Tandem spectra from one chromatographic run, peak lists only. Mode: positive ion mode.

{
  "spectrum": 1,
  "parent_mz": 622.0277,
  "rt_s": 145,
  "mz_array": [309.955,363.881,373.962,419.872,428.859,430.358,476.747,497.870,509.798,622.028],
  "intensity_array": [14.5,21.7,16.1,17.9,14.3,20.8,15.0,18.8,14.5,100.0]
}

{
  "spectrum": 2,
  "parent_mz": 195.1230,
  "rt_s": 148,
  "mz_array": [133.086,151.096,157.126,158.970,175.979,176.980,179.095,190.002,192.009,195.123],
  "intensity_array": [39.9,21.7,24.8,15.2,14.0,100.0,57.9,19.8,16.2,68.0]
}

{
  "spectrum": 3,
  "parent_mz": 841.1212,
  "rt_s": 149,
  "mz_array": [293.014,294.016,301.072,302.075,571.097],
  "intensity_array": [39.7,5.0,100.0,11.7,15.3]
}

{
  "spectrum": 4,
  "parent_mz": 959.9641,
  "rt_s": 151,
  "mz_array": [315.948,429.893,746.666,756.217,799.736,838.700,846.222,858.055,957.991,959.969],
  "intensity_array": [12.1,10.9,12.7,13.1,11.0,14.2,11.2,20.7,45.8,100.0]
}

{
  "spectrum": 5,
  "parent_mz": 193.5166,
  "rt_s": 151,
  "mz_array": [86.912,108.048,113.071,133.085,134.089,140.984,151.096,156.960,158.966,176.981],
  "intensity_array": [15.4,15.4,5.5,17.1,3.7,16.6,24.0,7.1,20.0,100.0]
}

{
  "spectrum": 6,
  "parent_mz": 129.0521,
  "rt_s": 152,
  "mz_array": [105.024,108.964,111.080,129.052],
  "intensity_array": [20.2,14.0,8.9,100.0]
}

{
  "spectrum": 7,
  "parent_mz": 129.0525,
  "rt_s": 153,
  "mz_array": [128.108,129.030,129.052,129.081],
  "intensity_array": [19.1,17.6,100.0,15.0]
}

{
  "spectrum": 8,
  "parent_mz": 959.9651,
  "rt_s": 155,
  "mz_array": [175.029,451.496,470.711,665.692,673.732,809.064,814.906,921.997,957.990,959.967],
  "intensity_array": [20.0,17.6,18.3,20.5,27.4,28.1,22.1,11.2,14.8,100.0]
}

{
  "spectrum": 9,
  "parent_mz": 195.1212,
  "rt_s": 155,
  "mz_array": [89.059,133.084,137.136,158.971,175.997,176.981,179.069,179.098,187.121,195.121],
  "intensity_array": [17.8,18.0,18.6,55.9,15.4,37.7,15.1,25.0,28.9,100.0]
}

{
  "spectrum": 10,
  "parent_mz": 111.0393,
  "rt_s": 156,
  "mz_array": [74.933,79.020,100.977],
  "intensity_array": [67.2,100.0,24.8]
}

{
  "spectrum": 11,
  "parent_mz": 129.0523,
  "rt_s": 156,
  "mz_array": [83.085,92.940,129.054],
  "intensity_array": [13.7,14.2,100.0]
}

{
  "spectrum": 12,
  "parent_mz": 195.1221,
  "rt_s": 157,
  "mz_array": [140.960,158.970,175.970,175.998,176.981,177.012,177.165,178.985,192.984,195.119],
  "intensity_array": [11.2,24.8,10.0,9.5,100.0,16.3,13.5,9.6,9.6,11.5]
}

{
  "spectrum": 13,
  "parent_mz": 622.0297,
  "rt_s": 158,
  "mz_array": [298.823,372.766,393.968,398.865,413.985,428.856,461.745,493.835,500.946,622.031],
  "intensity_array": [16.0,18.8,19.7,12.6,11.1,10.5,10.7,13.7,11.4,100.0]
}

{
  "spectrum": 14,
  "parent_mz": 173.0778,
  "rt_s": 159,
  "mz_array": [96.992,97.997,113.052,133.926,142.062,149.936,154.957,173.078],
  "intensity_array": [6.0,3.1,5.3,4.6,4.7,3.3,5.7,100.0]
}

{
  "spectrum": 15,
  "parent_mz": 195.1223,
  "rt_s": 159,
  "mz_array": [130.996,133.087,135.043,140.982,151.100,158.970,176.980,177.113,190.988,193.062],
  "intensity_array": [30.9,28.9,16.2,25.1,11.3,74.9,100.0,34.4,28.9,37.1]
}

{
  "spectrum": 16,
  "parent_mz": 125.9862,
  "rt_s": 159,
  "mz_array": [78.997,89.939,90.945,97.009,99.089],
  "intensity_array": [94.9,100.0,69.4,63.3,44.9]
}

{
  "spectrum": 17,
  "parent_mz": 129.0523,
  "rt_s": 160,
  "mz_array": [105.515,114.027,129.052],
  "intensity_array": [17.9,10.3,100.0]
}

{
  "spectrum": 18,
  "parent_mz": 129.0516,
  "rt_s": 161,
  "mz_array": [91.943,102.094,105.019,115.095,129.052],
  "intensity_array": [17.0,21.5,19.5,4.4,100.0]
}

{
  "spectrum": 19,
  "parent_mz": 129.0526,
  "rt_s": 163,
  "mz_array": [74.930,105.033,114.040,129.050],
  "intensity_array": [15.7,14.3,5.7,100.0]
}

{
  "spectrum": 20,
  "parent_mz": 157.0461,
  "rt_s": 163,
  "mz_array": [102.089,120.988,138.046,139.111,139.966,141.092,157.046],
  "intensity_array": [8.0,12.0,3.6,12.9,10.7,15.7,100.0]
}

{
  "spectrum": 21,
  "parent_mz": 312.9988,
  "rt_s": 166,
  "mz_array": [108.047,155.186,156.013,203.981,215.185,260.900,285.022,303.997,311.257,313.000],
  "intensity_array": [30.2,23.8,50.6,18.3,20.0,21.3,60.4,36.5,22.5,100.0]
}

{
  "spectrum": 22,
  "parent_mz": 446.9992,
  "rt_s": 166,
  "mz_array": [156.011,285.021,287.018,312.996,322.968,340.981,358.989,377.000,377.997,379.001],
  "intensity_array": [17.1,100.0,19.8,26.5,24.6,20.8,24.0,54.1,19.8,24.5]
}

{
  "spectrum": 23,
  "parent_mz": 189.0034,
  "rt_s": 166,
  "mz_array": [158.004,167.964,169.843,170.966,185.969],
  "intensity_array": [100.0,94.0,8.2,43.3,85.8]
}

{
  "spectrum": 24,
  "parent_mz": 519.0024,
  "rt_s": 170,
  "mz_array": [190.046,228.908,263.016,371.856,419.218,449.661,451.997,498.490,507.504,516.713],
  "intensity_array": [29.1,24.1,28.2,26.5,33.7,33.4,25.9,63.4,100.0,25.6]
}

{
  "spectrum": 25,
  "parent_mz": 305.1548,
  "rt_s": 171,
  "mz_array": [117.069,191.103,207.047,207.889,269.917,269.943,270.920,290.280,303.046,305.154],
  "intensity_array": [6.2,6.0,6.7,10.1,6.6,9.4,7.0,8.0,5.6,100.0]
}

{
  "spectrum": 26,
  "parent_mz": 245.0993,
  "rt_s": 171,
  "mz_array": [163.023,180.179,206.868,211.128,223.052,225.067,245.099],
  "intensity_array": [11.0,12.5,6.3,10.8,4.7,8.8,100.0]
}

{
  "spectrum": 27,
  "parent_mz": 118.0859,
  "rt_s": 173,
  "mz_array": [105.017,118.084],
  "intensity_array": [25.6,100.0]
}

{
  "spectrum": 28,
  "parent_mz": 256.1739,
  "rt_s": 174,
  "mz_array": [97.102,117.086,129.049,138.058,217.037,233.208,236.944,237.177,239.151,240.148],
  "intensity_array": [27.6,37.9,29.2,30.2,26.9,24.3,46.9,26.6,100.0,48.8]
}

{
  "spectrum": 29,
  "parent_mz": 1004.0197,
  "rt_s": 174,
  "mz_array": [175.034,417.330,510.926,585.844,674.763,707.128,853.016,855.643,944.003,944.996],
  "intensity_array": [18.1,27.1,19.8,12.0,14.9,19.3,23.2,15.6,100.0,48.9]
}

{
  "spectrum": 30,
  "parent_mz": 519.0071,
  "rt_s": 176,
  "mz_array": [232.924,247.937,428.844,451.489,452.725,457.995,463.418,473.407,507.502,510.006],
  "intensity_array": [29.4,31.1,28.1,32.8,38.5,29.8,26.4,29.1,100.0,37.8]
}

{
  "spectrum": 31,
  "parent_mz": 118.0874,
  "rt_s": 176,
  "mz_array": [118.034,118.085],
  "intensity_array": [18.4,100.0]
}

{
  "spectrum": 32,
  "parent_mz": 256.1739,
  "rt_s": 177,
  "mz_array": [89.062,101.122,178.134,218.933,224.922,226.921,236.944,237.922,239.150,239.235],
  "intensity_array": [10.2,7.0,8.1,6.7,6.1,14.2,6.1,5.0,100.0,5.9]
}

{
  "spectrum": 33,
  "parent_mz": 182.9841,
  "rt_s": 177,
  "mz_array": [95.086,102.980,119.075,131.972,140.976,141.958,159.969,161.143],
  "intensity_array": [20.6,25.8,23.3,14.1,27.6,29.8,100.0,3.5]
}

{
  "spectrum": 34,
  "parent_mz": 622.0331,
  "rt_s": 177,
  "mz_array": [228.968,369.365,389.854,429.873,506.852,516.853,540.007,548.761,585.000,622.027],
  "intensity_array": [14.4,15.7,13.1,16.8,12.5,13.7,17.4,13.6,14.1,100.0]
}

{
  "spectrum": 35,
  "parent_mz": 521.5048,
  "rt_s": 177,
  "mz_array": [378.851,395.475,403.832,404.480,410.906,432.342,489.475,502.812,507.499,508.491],
  "intensity_array": [33.4,40.1,29.4,34.1,52.5,35.1,41.5,33.8,100.0,34.4]
}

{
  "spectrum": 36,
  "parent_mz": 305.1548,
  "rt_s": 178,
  "mz_array": [87.041,107.067,163.108,229.004,285.269,286.930,303.048,303.122,305.156],
  "intensity_array": [11.6,19.1,12.2,10.9,2.7,14.9,6.6,10.8,100.0]
}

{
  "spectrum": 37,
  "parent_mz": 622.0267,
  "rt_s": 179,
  "mz_array": [91.064,246.920,329.881,349.161,419.830,509.792,513.094,558.012,590.063,622.029],
  "intensity_array": [18.2,15.3,15.1,12.6,14.8,21.4,13.9,14.6,17.7,100.0]
}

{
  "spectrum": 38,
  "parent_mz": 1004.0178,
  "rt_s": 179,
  "mz_array": [749.649,818.005,828.738,835.729,911.761,916.744,943.913,943.994,945.003,946.014],
  "intensity_array": [18.2,19.6,18.5,18.0,20.9,16.9,12.7,100.0,43.1,19.3]
}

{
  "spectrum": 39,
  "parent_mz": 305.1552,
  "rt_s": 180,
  "mz_array": [111.120,126.054,161.100,194.996,202.995,286.294,289.188,303.148,305.158],
  "intensity_array": [12.2,12.8,13.8,17.7,12.2,8.7,12.4,16.6,100.0]
}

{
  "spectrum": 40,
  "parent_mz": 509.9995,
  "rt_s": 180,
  "mz_array": [296.847,319.970,357.865,424.374,454.340,474.894,480.482,498.486,500.012,507.506],
  "intensity_array": [28.7,23.7,26.2,24.8,27.9,24.2,28.7,42.0,28.4,100.0]
}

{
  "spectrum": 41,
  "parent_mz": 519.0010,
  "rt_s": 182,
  "mz_array": [131.001,255.955,375.408,390.380,398.869,413.943,431.422,498.494,507.497,516.488],
  "intensity_array": [33.3,34.1,37.5,31.8,34.5,34.5,52.9,68.9,100.0,33.7]
}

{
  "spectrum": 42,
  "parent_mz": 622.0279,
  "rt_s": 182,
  "mz_array": [223.933,309.951,341.771,410.856,439.766,532.037,540.009,555.536,555.787,622.034],
  "intensity_array": [20.6,23.4,20.2,24.0,16.8,17.7,66.1,19.2,17.9,100.0]
}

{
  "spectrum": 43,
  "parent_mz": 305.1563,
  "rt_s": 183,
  "mz_array": [123.040,123.113,197.957,202.117,251.911,267.973,269.918,297.960,303.142,305.160],
  "intensity_array": [14.8,12.5,17.0,11.7,11.1,11.7,21.4,11.7,13.3,100.0]
}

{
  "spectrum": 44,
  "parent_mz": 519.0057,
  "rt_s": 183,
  "mz_array": [183.063,304.893,328.307,372.810,384.089,404.498,433.947,433.989,498.485,507.506],
  "intensity_array": [36.7,39.6,33.8,37.8,34.9,31.7,29.9,37.4,55.4,100.0]
}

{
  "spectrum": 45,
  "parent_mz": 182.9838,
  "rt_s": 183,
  "mz_array": [131.973,138.961,141.958,149.985,159.969,163.958,172.036,175.069,178.979],
  "intensity_array": [40.5,20.0,20.8,21.6,100.0,18.1,5.1,32.3,33.1]
}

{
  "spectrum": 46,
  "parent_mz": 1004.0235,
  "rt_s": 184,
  "mz_array": [511.824,667.256,704.952,726.665,752.632,924.629,943.978,945.012,945.999,971.259],
  "intensity_array": [18.0,21.6,16.5,18.0,20.7,16.5,100.0,55.7,39.8,20.4]
}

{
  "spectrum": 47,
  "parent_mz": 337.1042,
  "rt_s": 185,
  "mz_array": [115.112,235.861,242.943,264.865,290.957,295.261,308.912,319.284,332.851,337.104],
  "intensity_array": [14.8,14.2,10.0,22.2,10.4,22.9,19.8,11.6,19.8,100.0]
}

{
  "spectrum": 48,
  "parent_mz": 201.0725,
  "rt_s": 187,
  "mz_array": [181.983,184.934,201.073],
  "intensity_array": [7.9,12.8,100.0]
}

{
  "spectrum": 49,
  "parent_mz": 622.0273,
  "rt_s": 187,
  "mz_array": [281.242,288.930,327.932,342.870,401.893,413.968,435.853,455.788,491.386,622.032],
  "intensity_array": [14.2,15.4,19.8,16.7,14.4,15.4,15.4,20.7,16.7,100.0]
}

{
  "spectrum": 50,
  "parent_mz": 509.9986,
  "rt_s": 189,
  "mz_array": [250.918,325.270,346.981,399.017,414.015,431.830,432.483,488.494,498.490,507.499],
  "intensity_array": [20.7,21.1,23.4,23.2,22.0,23.0,22.6,20.3,100.0,76.8]
}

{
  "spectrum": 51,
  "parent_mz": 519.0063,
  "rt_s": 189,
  "mz_array": [246.914,249.011,335.220,380.840,386.476,454.921,498.497,499.001,499.991,507.496],
  "intensity_array": [38.0,34.3,63.5,35.4,37.2,32.8,38.0,32.5,32.1,100.0]
}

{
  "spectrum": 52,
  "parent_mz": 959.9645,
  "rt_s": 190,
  "mz_array": [290.951,480.477,602.741,710.749,738.271,762.753,779.601,805.137,957.982,958.169],
  "intensity_array": [38.3,42.2,36.4,52.0,45.5,35.7,41.6,41.6,100.0,37.0]
}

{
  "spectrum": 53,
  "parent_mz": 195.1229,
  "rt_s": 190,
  "mz_array": [107.051,136.046,153.021,158.974,175.971,176.982,177.018,177.064,177.115,195.122],
  "intensity_array": [29.8,30.1,27.0,56.8,44.7,100.0,25.2,28.9,28.6,55.9]
}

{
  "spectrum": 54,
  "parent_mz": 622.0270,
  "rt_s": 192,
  "mz_array": [307.340,311.958,358.853,424.795,437.840,454.246,483.438,546.943,579.335,622.033],
  "intensity_array": [14.4,13.8,15.5,14.4,23.8,14.9,14.0,15.9,18.1,100.0]
}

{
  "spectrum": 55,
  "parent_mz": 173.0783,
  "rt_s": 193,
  "mz_array": [87.044,97.967,127.956,149.944,154.982,156.985,164.964,173.078],
  "intensity_array": [4.8,6.2,0.7,6.5,5.3,6.5,5.3,100.0]
}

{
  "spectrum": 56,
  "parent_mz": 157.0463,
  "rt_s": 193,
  "mz_array": [96.355,120.983,157.045],
  "intensity_array": [17.8,95.3,100.0]
}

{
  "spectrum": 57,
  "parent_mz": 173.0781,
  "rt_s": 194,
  "mz_array": [96.994,124.974,131.991,135.957,136.938,143.984,156.973,169.987,173.078],
  "intensity_array": [6.1,12.8,1.2,7.8,7.7,6.1,7.5,3.0,100.0]
}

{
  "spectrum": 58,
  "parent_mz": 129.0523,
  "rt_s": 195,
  "mz_array": [87.099,97.991,99.002,105.047,118.025,129.053],
  "intensity_array": [18.2,13.3,11.3,23.5,19.1,100.0]
}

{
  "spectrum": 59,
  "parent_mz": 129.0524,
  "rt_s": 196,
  "mz_array": [129.052,129.091],
  "intensity_array": [100.0,12.5]
}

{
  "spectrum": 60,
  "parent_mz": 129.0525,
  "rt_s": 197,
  "mz_array": [110.958,129.052],
  "intensity_array": [15.4,100.0]
}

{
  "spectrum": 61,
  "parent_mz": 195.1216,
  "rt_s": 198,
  "mz_array": [84.956,85.028,157.968,158.965,171.962,175.029,176.981,177.020,179.091,184.992],
  "intensity_array": [15.9,17.5,18.6,16.9,18.9,16.8,100.0,13.5,18.9,13.5]
}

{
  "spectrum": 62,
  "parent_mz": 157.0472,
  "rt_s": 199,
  "mz_array": [124.974,142.986,157.046],
  "intensity_array": [20.9,44.0,100.0]
}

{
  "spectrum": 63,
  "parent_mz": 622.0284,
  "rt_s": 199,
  "mz_array": [269.939,311.788,351.961,373.002,415.977,436.505,476.033,545.263,588.104,622.024],
  "intensity_array": [9.0,10.5,13.7,13.3,11.7,9.3,11.4,10.2,12.2,100.0]
}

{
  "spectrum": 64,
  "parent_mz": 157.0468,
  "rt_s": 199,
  "mz_array": [102.967,124.974,128.108,140.081,140.962,157.049],
  "intensity_array": [8.6,33.3,20.9,18.9,7.3,100.0]
}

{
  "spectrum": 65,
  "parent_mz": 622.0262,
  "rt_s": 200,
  "mz_array": [362.840,368.871,391.986,398.866,415.843,493.910,544.967,567.954,569.524,622.029],
  "intensity_array": [20.4,22.3,15.0,18.1,20.6,14.3,14.6,14.8,24.6,100.0]
}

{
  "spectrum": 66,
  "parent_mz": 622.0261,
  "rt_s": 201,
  "mz_array": [221.994,228.920,352.948,391.847,398.855,419.838,426.077,429.839,555.840,622.031],
  "intensity_array": [13.4,15.2,16.8,15.4,17.2,14.5,14.8,17.8,21.8,100.0]
}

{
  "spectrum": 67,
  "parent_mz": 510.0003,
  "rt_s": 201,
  "mz_array": [217.944,414.934,453.786,455.004,459.837,466.877,498.495,500.013,507.497,507.998],
  "intensity_array": [16.9,14.2,12.3,13.7,13.9,12.9,46.3,14.0,100.0,38.0]
}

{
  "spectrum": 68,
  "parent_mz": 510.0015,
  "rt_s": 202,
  "mz_array": [135.006,353.206,354.845,395.830,451.484,477.676,498.484,501.392,507.499,507.982],
  "intensity_array": [13.0,13.4,15.0,14.6,15.8,14.9,47.9,17.4,100.0,21.7]
}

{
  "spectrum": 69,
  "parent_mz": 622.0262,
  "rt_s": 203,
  "mz_array": [206.978,241.941,248.976,249.111,334.320,339.854,407.863,529.771,540.009,622.026],
  "intensity_array": [32.8,31.9,22.4,25.2,25.8,23.5,46.5,24.4,39.8,100.0]
}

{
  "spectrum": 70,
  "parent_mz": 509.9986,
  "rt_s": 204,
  "mz_array": [245.932,312.253,368.871,391.787,451.545,460.836,498.492,498.996,506.814,507.494],
  "intensity_array": [18.9,24.8,18.1,25.5,27.7,26.5,73.7,34.6,22.4,100.0]
}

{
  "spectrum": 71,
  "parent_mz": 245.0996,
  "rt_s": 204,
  "mz_array": [163.949,208.141,222.923,229.078,245.101],
  "intensity_array": [5.3,6.1,7.6,7.6,100.0]
}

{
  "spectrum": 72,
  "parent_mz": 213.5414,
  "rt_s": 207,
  "mz_array": [108.044,152.045,156.012,161.046,170.051,188.109,193.030,194.025,202.032,212.038],
  "intensity_array": [20.9,28.1,23.8,30.7,39.1,15.6,66.3,24.1,100.0,18.4]
}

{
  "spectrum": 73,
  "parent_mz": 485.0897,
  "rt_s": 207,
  "mz_array": [156.077,173.078,175.082,311.081,312.088,320.359,355.042,367.037,385.043,386.059],
  "intensity_array": [8.2,74.8,7.7,100.0,13.2,8.4,7.4,13.0,28.1,18.1]
}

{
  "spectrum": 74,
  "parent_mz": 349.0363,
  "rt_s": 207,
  "mz_array": [202.106,231.988,299.896,311.083,322.914,330.060,330.135,333.062,339.057,349.039],
  "intensity_array": [24.3,25.4,24.9,58.5,24.3,58.3,38.4,66.8,87.5,100.0]
}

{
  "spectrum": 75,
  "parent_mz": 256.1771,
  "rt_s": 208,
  "mz_array": [83.021,119.090,129.046,192.133,195.139,209.190,216.942,218.938,236.946,239.145],
  "intensity_array": [10.7,15.7,11.9,13.9,11.9,10.1,11.7,16.3,14.0,100.0]
}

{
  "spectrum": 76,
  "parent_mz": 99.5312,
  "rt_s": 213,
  "mz_array": [79.018,88.090],
  "intensity_array": [100.0,82.6]
}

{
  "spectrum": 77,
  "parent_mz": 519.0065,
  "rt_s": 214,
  "mz_array": [231.012,321.932,337.934,340.870,344.037,442.487,492.450,498.483,507.503,508.010],
  "intensity_array": [19.2,18.0,19.7,15.9,17.1,27.4,18.0,27.8,100.0,23.4]
}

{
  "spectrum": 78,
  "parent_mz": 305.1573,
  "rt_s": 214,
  "mz_array": [115.079,209.070,257.919,258.860,260.861,263.002,291.969,302.928,303.290,305.159],
  "intensity_array": [16.4,10.2,11.3,10.2,18.4,9.1,14.0,9.8,13.7,100.0]
}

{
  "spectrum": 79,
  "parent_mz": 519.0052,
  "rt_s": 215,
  "mz_array": [175.991,326.834,439.849,442.081,448.988,480.984,498.495,498.994,500.430,507.495],
  "intensity_array": [14.0,15.5,17.6,17.8,16.6,21.4,37.9,19.4,17.8,100.0]
}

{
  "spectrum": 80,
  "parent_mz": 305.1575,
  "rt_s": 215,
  "mz_array": [107.071,194.901,214.954,262.051,286.176,286.922,287.169,295.839,303.298,305.157],
  "intensity_array": [15.6,8.6,7.6,8.9,9.2,9.6,7.0,9.1,7.0,100.0]
}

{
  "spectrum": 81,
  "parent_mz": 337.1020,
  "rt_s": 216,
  "mz_array": [207.047,290.894,295.191,299.008,301.160,307.160,318.903,318.974,337.105],
  "intensity_array": [10.7,11.2,10.7,13.0,3.7,6.5,10.2,3.7,100.0]
}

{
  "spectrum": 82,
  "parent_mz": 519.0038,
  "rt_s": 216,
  "mz_array": [181.068,309.877,348.975,377.455,454.804,497.825,498.497,499.497,507.494,507.997],
  "intensity_array": [33.9,37.2,28.2,38.2,32.2,25.6,60.2,35.5,100.0,64.5]
}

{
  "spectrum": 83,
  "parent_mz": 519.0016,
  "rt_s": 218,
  "mz_array": [320.925,356.803,392.955,404.821,429.975,472.964,473.797,507.499,510.493,516.492],
  "intensity_array": [38.9,26.0,26.5,39.2,30.4,24.6,33.2,100.0,34.8,27.6]
}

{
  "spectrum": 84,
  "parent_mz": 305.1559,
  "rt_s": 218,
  "mz_array": [181.036,191.032,191.884,202.110,235.102,253.916,287.113,303.138,303.183,305.157],
  "intensity_array": [12.6,20.3,10.2,7.7,15.7,9.4,10.4,11.6,8.9,100.0]
}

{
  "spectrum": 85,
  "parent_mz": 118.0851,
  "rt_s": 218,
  "mz_array": [95.028,118.087],
  "intensity_array": [29.8,100.0]
}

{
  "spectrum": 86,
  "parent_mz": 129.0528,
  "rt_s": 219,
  "mz_array": [120.552,129.052],
  "intensity_array": [15.1,100.0]
}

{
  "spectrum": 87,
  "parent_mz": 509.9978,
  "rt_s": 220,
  "mz_array": [177.008,361.006,370.394,433.957,436.042,458.354,477.408,480.477,498.492,507.502],
  "intensity_array": [26.5,29.1,26.0,35.3,20.0,32.0,20.8,23.4,28.6,100.0]
}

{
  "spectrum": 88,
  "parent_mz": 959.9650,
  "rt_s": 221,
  "mz_array": [210.064,355.913,708.366,710.703,835.661,854.778,854.941,892.578,957.992,959.961],
  "intensity_array": [9.1,10.3,10.4,9.0,10.0,10.0,10.2,10.6,13.4,100.0]
}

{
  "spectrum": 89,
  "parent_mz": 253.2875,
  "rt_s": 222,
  "mz_array": [85.099,194.925,207.058,216.940,225.074,234.924,234.953,235.956,236.986,237.219],
  "intensity_array": [16.2,11.8,13.7,16.0,10.5,16.8,100.0,13.0,10.7,15.9]
}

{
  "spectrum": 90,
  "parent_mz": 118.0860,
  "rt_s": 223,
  "mz_array": [91.063,118.087],
  "intensity_array": [13.3,100.0]
}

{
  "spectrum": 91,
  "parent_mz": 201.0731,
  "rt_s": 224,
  "mz_array": [134.041,158.966,178.988,181.984,182.848,201.076],
  "intensity_array": [5.3,7.5,7.8,4.6,1.0,100.0]
}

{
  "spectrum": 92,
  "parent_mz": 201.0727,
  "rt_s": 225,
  "mz_array": [141.957,163.031,166.926,176.983,179.030,180.014,180.145,181.034,191.937,201.075],
  "intensity_array": [4.9,5.7,4.5,6.3,5.9,2.7,4.2,5.2,6.3,100.0]
}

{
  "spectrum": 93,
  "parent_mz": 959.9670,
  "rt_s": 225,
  "mz_array": [181.108,451.490,610.711,643.838,648.100,692.746,745.197,830.603,893.878,959.966],
  "intensity_array": [13.8,12.6,12.6,14.5,11.7,17.2,15.1,15.1,12.7,100.0]
}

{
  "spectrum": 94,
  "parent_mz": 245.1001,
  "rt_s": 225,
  "mz_array": [161.116,203.032,226.025,228.048,228.933,229.234,230.929,245.098],
  "intensity_array": [12.9,10.7,7.5,12.6,12.2,10.7,16.0,100.0]
}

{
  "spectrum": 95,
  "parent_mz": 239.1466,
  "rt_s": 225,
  "mz_array": [97.095,133.086,135.115,151.145,175.093,195.125,208.922,223.121,223.156,239.147],
  "intensity_array": [19.9,20.6,17.8,20.1,15.9,14.7,18.5,16.8,18.2,100.0]
}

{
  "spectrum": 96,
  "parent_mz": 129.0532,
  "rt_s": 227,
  "mz_array": [115.504,129.054],
  "intensity_array": [25.0,100.0]
}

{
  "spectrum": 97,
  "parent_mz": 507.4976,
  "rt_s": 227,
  "mz_array": [354.004,369.881,392.877,406.843,409.824,425.340,430.854,460.507,476.814,498.514],
  "intensity_array": [70.8,75.9,83.2,79.6,86.1,78.1,93.4,72.3,75.2,100.0]
}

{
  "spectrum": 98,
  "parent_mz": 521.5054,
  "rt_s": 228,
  "mz_array": [332.864,366.845,380.370,398.139,433.940,496.605,498.490,507.491,508.011,508.059],
  "intensity_array": [30.4,22.0,25.6,24.1,23.3,28.5,61.3,100.0,29.0,24.1]
}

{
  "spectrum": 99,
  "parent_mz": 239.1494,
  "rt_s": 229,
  "mz_array": [89.061,138.996,184.913,195.116,212.064,216.033,223.124,230.924,236.087,239.148],
  "intensity_array": [19.5,20.1,16.8,17.9,17.9,23.7,24.8,28.8,23.2,100.0]
}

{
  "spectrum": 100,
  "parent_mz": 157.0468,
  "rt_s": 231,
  "mz_array": [102.969,120.982,124.972,131.973,157.046],
  "intensity_array": [23.8,23.8,7.4,24.4,100.0]
}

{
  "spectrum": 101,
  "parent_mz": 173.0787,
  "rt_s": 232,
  "mz_array": [134.977,149.981,150.945,173.078],
  "intensity_array": [7.8,10.7,7.7,100.0]
}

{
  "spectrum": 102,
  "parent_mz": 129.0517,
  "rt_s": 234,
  "mz_array": [106.495,129.053],
  "intensity_array": [27.9,100.0]
}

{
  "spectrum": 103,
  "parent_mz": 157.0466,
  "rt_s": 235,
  "mz_array": [120.980,142.983,157.047],
  "intensity_array": [13.9,12.3,100.0]
}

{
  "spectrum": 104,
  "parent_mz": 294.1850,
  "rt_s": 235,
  "mz_array": [85.102,101.060,206.107,230.065,247.866,256.895,260.914,276.944,286.906,294.183],
  "intensity_array": [18.1,36.9,14.3,15.9,18.1,23.6,14.8,19.0,17.7,100.0]
}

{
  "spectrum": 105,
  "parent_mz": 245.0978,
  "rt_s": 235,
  "mz_array": [99.123,200.943,201.160,219.006,227.958,245.099],
  "intensity_array": [10.7,8.9,8.9,6.0,8.9,100.0]
}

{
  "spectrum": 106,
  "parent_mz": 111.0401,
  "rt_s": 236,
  "mz_array": [87.006,87.506,88.023,90.526,98.510,99.533,99.734,100.030,108.541],
  "intensity_array": [19.7,11.7,21.1,100.0,40.4,43.1,5.6,20.9,20.1]
}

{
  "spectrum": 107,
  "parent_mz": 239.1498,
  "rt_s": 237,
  "mz_array": [89.051,151.093,173.005,177.116,179.195,195.126,203.984,223.084,237.144,237.227],
  "intensity_array": [89.6,55.6,100.0,41.7,58.3,46.5,49.3,75.7,51.4,73.6]
}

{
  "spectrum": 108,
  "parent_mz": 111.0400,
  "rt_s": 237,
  "mz_array": [79.019,82.023,88.018,90.947,97.024,99.007],
  "intensity_array": [100.0,77.1,67.2,50.8,22.1,41.8]
}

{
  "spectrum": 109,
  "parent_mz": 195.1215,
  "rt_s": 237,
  "mz_array": [87.041,89.056,140.955,148.935,174.969,175.966,176.979,177.974,178.056,193.073],
  "intensity_array": [9.8,29.5,19.4,31.8,18.8,27.8,100.0,23.9,16.3,23.6]
}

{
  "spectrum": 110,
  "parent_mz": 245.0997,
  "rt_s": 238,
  "mz_array": [140.012,141.016,191.057,203.031,203.937,227.941,245.098],
  "intensity_array": [2.1,9.9,8.3,8.2,6.7,9.8,100.0]
}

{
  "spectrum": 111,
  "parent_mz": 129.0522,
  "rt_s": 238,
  "mz_array": [89.463,110.952,129.052],
  "intensity_array": [22.4,25.6,100.0]
}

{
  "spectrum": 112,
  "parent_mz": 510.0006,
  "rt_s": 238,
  "mz_array": [319.339,324.301,344.847,395.985,399.871,401.361,404.992,498.493,507.495,508.001],
  "intensity_array": [28.3,31.6,27.2,27.0,30.5,33.5,28.1,55.3,100.0,65.7]
}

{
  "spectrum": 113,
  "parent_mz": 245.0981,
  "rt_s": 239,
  "mz_array": [185.079,209.023,229.812,245.098],
  "intensity_array": [7.5,6.3,4.1,100.0]
}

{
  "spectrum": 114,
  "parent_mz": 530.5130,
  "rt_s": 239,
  "mz_array": [311.834,376.820,383.810,388.895,429.838,439.907,467.926,498.488,498.991,507.504],
  "intensity_array": [42.5,33.1,34.2,46.2,38.7,35.3,46.6,89.1,33.1,100.0]
}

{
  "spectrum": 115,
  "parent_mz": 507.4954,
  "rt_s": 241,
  "mz_array": [333.351,373.191,395.475,404.492,453.870,467.873,498.485,498.536,500.492,507.498],
  "intensity_array": [22.0,27.0,30.2,22.6,23.5,25.2,74.6,35.0,24.6,100.0]
}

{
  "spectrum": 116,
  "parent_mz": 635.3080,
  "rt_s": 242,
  "mz_array": [218.107,234.138,278.189,279.201,312.125,313.130,337.135,347.829,495.817,526.826],
  "intensity_array": [14.3,12.0,100.0,10.7,45.5,26.1,11.1,11.7,11.1,14.9]
}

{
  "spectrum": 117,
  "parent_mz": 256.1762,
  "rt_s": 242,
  "mz_array": [95.086,109.102,122.070,198.936,200.916,223.076,235.143,239.158,240.262,241.141],
  "intensity_array": [7.4,24.8,49.2,44.2,31.8,34.3,25.2,100.0,5.4,24.8]
}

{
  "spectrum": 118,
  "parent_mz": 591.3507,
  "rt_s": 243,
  "mz_array": [128.986,223.111,233.136,244.999,278.189,279.189,314.863,320.873,394.309,435.786],
  "intensity_array": [4.3,4.6,10.5,5.1,100.0,15.0,5.8,4.3,5.1,4.0]
}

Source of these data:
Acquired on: maXis
Method: C18 reverse phase, ESI positive, maXis
Run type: pooled QC
Data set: Shiseido skin samples
Accession: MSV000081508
